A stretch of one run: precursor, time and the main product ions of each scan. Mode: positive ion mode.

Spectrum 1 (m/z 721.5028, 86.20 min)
mz,intensity
563.7629,19
595.5804,19
623.7140,20
636.5148,21
661.5183,58
662.8599,21
703.1169,28
703.7614,100
704.7645,63
705.6173,19

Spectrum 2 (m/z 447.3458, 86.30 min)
mz,intensity
85.0264,21
99.1102,22
141.0612,82
148.9478,7
288.0619,4
289.1191,100
307.1960,41

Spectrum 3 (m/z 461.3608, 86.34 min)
mz,intensity
85.0441,44
99.0144,32
141.0280,73
155.0594,71
289.1029,93
303.1478,100
307.1964,56
321.3017,27
403.2845,52
443.4855,57

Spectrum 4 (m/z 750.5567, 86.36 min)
mz,intensity
361.4126,39
390.4350,46
627.7297,21
665.0841,22
690.6222,50
692.7285,30
714.7541,22
732.7552,100
733.7680,48
741.9305,24

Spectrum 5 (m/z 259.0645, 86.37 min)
mz,intensity
114.9131,4
136.9283,4
198.9960,4
217.0166,9
240.2693,4
259.0648,100

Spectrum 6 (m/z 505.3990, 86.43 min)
mz,intensity
417.2981,23
420.3021,30
443.2227,23
445.3550,79
447.2047,90
459.4230,32
463.2842,36
488.4388,49
496.8398,100
497.5345,43

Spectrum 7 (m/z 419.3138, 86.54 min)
mz,intensity
126.9973,53
149.0259,33
165.0824,17
275.2330,68
293.2503,27
334.2069,14
359.0929,18
361.1682,24
401.4541,100
402.4265,24

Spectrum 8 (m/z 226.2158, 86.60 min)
mz,intensity
72.0956,26
86.0279,77
155.0457,15
166.1161,85
167.1771,30
169.1765,34
179.9755,44
181.0727,24
185.0988,14
208.2177,100

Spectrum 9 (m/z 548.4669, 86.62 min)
mz,intensity
463.3748,17
474.7929,26
475.5366,74
488.2756,33
489.2546,36
506.4776,16
513.5021,20
530.6258,100
531.5309,84
540.0370,38

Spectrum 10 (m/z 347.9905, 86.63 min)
mz,intensity
98.0139,75
109.1009,79
109.8925,72
174.0635,72
179.0274,100
199.7671,69
223.1052,70

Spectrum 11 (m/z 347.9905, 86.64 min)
mz,intensity
137.0446,15
195.1163,33
213.0299,26
233.0477,14
277.2893,20
289.1929,38
291.1728,29
305.3033,29
321.3828,17
331.3006,100

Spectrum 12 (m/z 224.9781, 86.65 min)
mz,intensity
108.9039,2
138.0003,6
162.0003,2
166.9571,19
179.0265,4
183.1126,2
184.9675,1
196.9659,2
207.9749,1
224.9787,100

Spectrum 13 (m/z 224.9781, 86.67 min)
mz,intensity
123.0044,23
124.1399,8
140.1763,7
143.0523,8
165.1864,20
179.0493,100
183.1896,23
183.9855,27
197.0338,18
207.0877,84

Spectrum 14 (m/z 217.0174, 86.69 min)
mz,intensity
59.0682,19
107.1280,12
115.1301,10
132.9195,12
155.0039,24
155.9452,33
157.0905,100
157.9239,24
173.1382,26
199.1002,49

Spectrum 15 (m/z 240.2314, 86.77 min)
mz,intensity
86.0945,21
100.0916,17
141.1314,15
180.0893,44
181.0524,100
181.9325,72
194.2184,16
196.1245,31
222.1858,40
223.2570,34

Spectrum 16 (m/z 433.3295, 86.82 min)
mz,intensity
127.0852,79
141.0387,100
275.1488,98
289.0489,85
293.1914,51
307.2320,47
320.9628,50
375.3224,55
415.3447,98
416.3350,57

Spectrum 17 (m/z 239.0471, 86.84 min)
mz,intensity
80.9757,5
111.0412,8
133.0884,9
178.9781,100
181.0449,12
197.0315,27
203.2275,8
221.1483,60
222.0274,6

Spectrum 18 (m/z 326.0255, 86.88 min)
mz,intensity
223.9779,5
224.9787,36
266.0053,43
266.9891,100

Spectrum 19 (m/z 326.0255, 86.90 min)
mz,intensity
182.1682,12
221.2597,11
240.9813,14
266.1214,100
267.1500,47
284.2114,17
290.2609,13
307.3010,28
308.3338,96
309.2972,41

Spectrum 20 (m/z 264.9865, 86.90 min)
mz,intensity
221.9926,8
222.9766,100
223.9780,76
224.9787,29
264.9865,71

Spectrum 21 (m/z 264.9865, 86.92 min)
mz,intensity
133.1554,25
134.9711,9
141.1033,10
181.1290,23
191.1058,9
205.1053,9
207.0181,11
229.2564,13
247.2284,100
248.1439,17

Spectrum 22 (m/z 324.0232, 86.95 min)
mz,intensity
222.9764,44
264.0030,39
264.9867,100

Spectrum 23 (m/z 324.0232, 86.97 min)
mz,intensity
179.0891,45
210.1966,19
264.2100,85
265.1241,40
266.0756,16
279.9933,11
281.2461,21
282.2675,16
306.1854,100
307.2431,59

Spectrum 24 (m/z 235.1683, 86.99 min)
mz,intensity
118.0664,100
137.0675,4
175.0575,9
176.9938,4
179.1399,14
193.0331,16
199.1643,5
217.2389,22

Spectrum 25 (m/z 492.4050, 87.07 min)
mz,intensity
270.2704,51
279.2003,25
389.1164,27
407.4948,24
432.3879,52
433.3900,27
434.3632,27
447.4876,23
456.4163,20
475.4878,100

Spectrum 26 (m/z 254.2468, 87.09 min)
mz,intensity
194.1637,65
195.1836,22
196.1870,46
198.0164,20
208.2249,42
212.0650,78
219.2284,33
227.2697,24
236.2267,100
237.2336,89

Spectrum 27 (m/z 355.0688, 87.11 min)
mz,intensity
103.0750,13
104.0782,4
141.9962,10
183.0228,20
266.9988,16
267.1170,4
268.9800,4
285.0093,51
297.1154,10
355.0698,100

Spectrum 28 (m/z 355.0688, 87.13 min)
mz,intensity
123.0003,19
176.1223,19
183.0310,55
267.1094,93
285.2363,22
295.3174,68
296.9216,65
313.2576,24
337.2379,100
338.3875,36

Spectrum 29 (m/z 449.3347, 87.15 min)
mz,intensity
137.1337,41
138.0002,100
149.0229,61
150.0267,61
150.9231,33
162.0011,42
179.0268,89
195.9286,33
346.7018,33
438.4922,36

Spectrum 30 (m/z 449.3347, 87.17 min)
mz,intensity
85.0617,22
141.1207,65
142.0854,45
289.1562,20
290.2132,39
291.2634,53
389.2640,30
413.3799,29
431.3944,100
432.3177,26

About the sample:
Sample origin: Papio anubis
Mass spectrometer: LTQ Orbitrap Velos (Thermo Scientific)
Preparation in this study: Lipid extraction from fetal left ventricle tissue; nanoACQUITY UPLC HSS T3 reverse-phase column, positive ESI, LTQ Orbitrap Velos, m/z 200-2000.
This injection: material: fetal cardiac tissue
Project: MetaboLights MTBLS426 - GNPS Sexual dimorphism in the fetal cardiac response to maternal nutrient restriction.
